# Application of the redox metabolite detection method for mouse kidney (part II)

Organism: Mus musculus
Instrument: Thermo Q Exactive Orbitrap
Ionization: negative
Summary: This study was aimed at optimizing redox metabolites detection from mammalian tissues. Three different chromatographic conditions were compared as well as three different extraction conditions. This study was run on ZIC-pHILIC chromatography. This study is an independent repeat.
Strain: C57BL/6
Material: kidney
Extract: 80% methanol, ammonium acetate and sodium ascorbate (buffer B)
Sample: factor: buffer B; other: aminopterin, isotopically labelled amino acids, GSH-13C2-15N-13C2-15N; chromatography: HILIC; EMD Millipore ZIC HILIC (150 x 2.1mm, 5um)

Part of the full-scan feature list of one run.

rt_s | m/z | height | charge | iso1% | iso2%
670 | 384.033 | 2.9e5 | 1 | 15 | -
671 | 309.506 | 2.6e5 | 2 | 28 | -
671 | 406.015 | 1.1e5 | - | - | -
671 | 332.110 | 7.4e4 | - | - | -
671 | 440.028 | 6.5e4 | - | - | -
671 | 143.035 | 5.8e4 | - | - | -
671 | 200.174 | 5.5e4 | - | - | -
671 | 116.080 | 5.4e4 | - | - | -
672 | 400.063 | 5.3e4 | - | - | -
673 | 158.944 | 1.8e5 | - | - | -
673 | 289.115 | 1.3e5 | - | - | -
673 | 192.920 | 9.3e4 | - | - | -
673 | 764.055 | 7.1e4 | - | - | -
673 | 169.087 | 6.7e4 | - | - | -
673 | 222.972 | 5.5e4 | - | - | -
673 | 620.023 | 5.3e4 | - | - | -
673 | 503.992 | 5.3e4 | - | - | -
673 | 241.012 | 5.2e4 | - | - | -
679 | 469.045 | 7.4e4 | - | - | -
680 | 481.001 | 2.2e5 | - | - | -
680 | 209.030 | 1.4e5 | - | - | -
680 | 482.996 | 1.1e5 | - | - | -
680 | 319.052 | 5.3e4 | - | - | -
680 | 187.098 | 5.1e4 | - | - | -
680 | 429.088 | 5.0e4 | - | - | -
680 | 206.968 | 4.7e4 | - | - | -
681 | 447.063 | 2.1e5 | 1 | 13 | -
681 | 297.070 | 1.5e5 | - | - | -
681 | 318.095 | 1.3e5 | - | - | -
682 | 371.539 | 1.3e5 | - | - | -
682 | 203.104 | 1.2e5 | - | - | -
682 | 137.041 | 6.7e4 | - | - | -
682 | 289.068 | 5.5e4 | - | - | -
682 | 149.009 | 5.4e4 | - | - | -
682 | 159.066 | 4.7e4 | - | - | -
684 | 168.981 | 2.9e5 | - | - | -
684 | 237.124 | 2.0e5 | - | - | -
684 | 744.085 | 7.9e4 | - | - | -
684 | 313.004 | 6.0e4 | - | - | -
684 | 368.060 | 5.4e4 | - | - | -
684 | 241.036 | 5.0e4 | - | - | -
686 | 535.084 | 1.1e5 | 1 | 15 | -
686 | 361.019 | 9.3e4 | - | - | -
687 | 263.041 | 4.0e5 | - | - | -
687 | 383.000 | 6.3e4 | - | - | -
687 | 325.016 | 6.1e4 | - | - | -
687 | 339.037 | 6.1e4 | - | - | -
687 | 102.056 | 5.8e4 | - | - | -
687 | 372.040 | 4.8e4 | - | - | -
687 | 313.931 | 4.7e4 | - | - | -
688 | 344.160 | 5.1e4 | - | - | -
689 | 171.006 | 1.3e5 | - | - | -
689 | 114.020 | 1.1e5 | - | - | -
689 | 304.079 | 6.3e4 | - | - | -
689 | 145.014 | 6.0e4 | - | - | -
689 | 260.892 | 5.3e4 | - | - | -
691 | 76.970 | 4.2e5 | - | - | -
691 | 190.036 | 3.3e5 | 1 | 8 | -
691 | 285.023 | 1.4e5 | - | - | -
691 | 331.070 | 9.4e4 | - | - | -
691 | 239.140 | 6.1e4 | 1 | 7 | -
691 | 172.025 | 4.7e4 | - | - | -
693 | 96.977 | 2.1e5 | - | - | -
693 | 290.099 | 1.1e5 | 1 | 15 | -
693 | 294.179 | 7.9e4 | - | - | -
693 | 188.020 | 6.3e4 | - | - | -
693 | 279.233 | 5.5e4 | - | - | -
695 | 353.005 | 1.1e5 | - | - | -
695 | 158.010 | 8.5e4 | - | - | -
695 | 189.088 | 7.8e4 | - | - | -
697 | 122.968 | 3.6e5 | - | - | -
697 | 336.058 | 1.1e5 | 1 | 22 | -
697 | 99.045 | 5.5e4 | - | - | -
697 | 260.125 | 5.1e4 | - | - | -
699 | 270.939 | 1.0e5 | - | - | -
700 | 166.975 | 8.8e4 | - | - | -
700 | 264.908 | 8.3e4 | - | - | -
700 | 110.970 | 8.2e4 | - | - | -
700 | 216.934 | 6.8e4 | - | - | -
702 | 287.953 | 2.4e5 | - | - | -
702 | 366.927 | 1.5e5 | - | - | -
702 | 209.976 | 1.3e5 | - | - | -
702 | 289.949 | 9.8e4 | 1 | 28 | -
702 | 150.963 | 8.5e4 | - | - | -
702 | 200.965 | 7.3e4 | - | - | -
703 | 290.946 | 5.3e4 | - | - | -
704 | 90.971 | 4.1e5 | - | - | -
704 | 216.981 | 7.7e4 | - | - | -
704 | 187.061 | 7.2e4 | - | - | -
704 | 201.077 | 5.9e4 | - | - | -
705 | 588.076 | 9.6e4 | 1 | 28 | -
706 | 262.953 | 1.0e5 | - | - | -
706 | 321.131 | 7.2e4 | - | - | -
706 | 340.931 | 6.5e4 | - | - | -
706 | 237.871 | 5.5e4 | - | - | -
708 | 351.057 | 1.6e5 | 1 | 16 | -
708 | 200.986 | 1.4e5 | - | - | -
708 | 633.130 | 1.1e5 | - | - | -
708 | 617.155 | 9.5e4 | 1 | 21 | -
708 | 667.066 | 6.8e4 | - | - | -
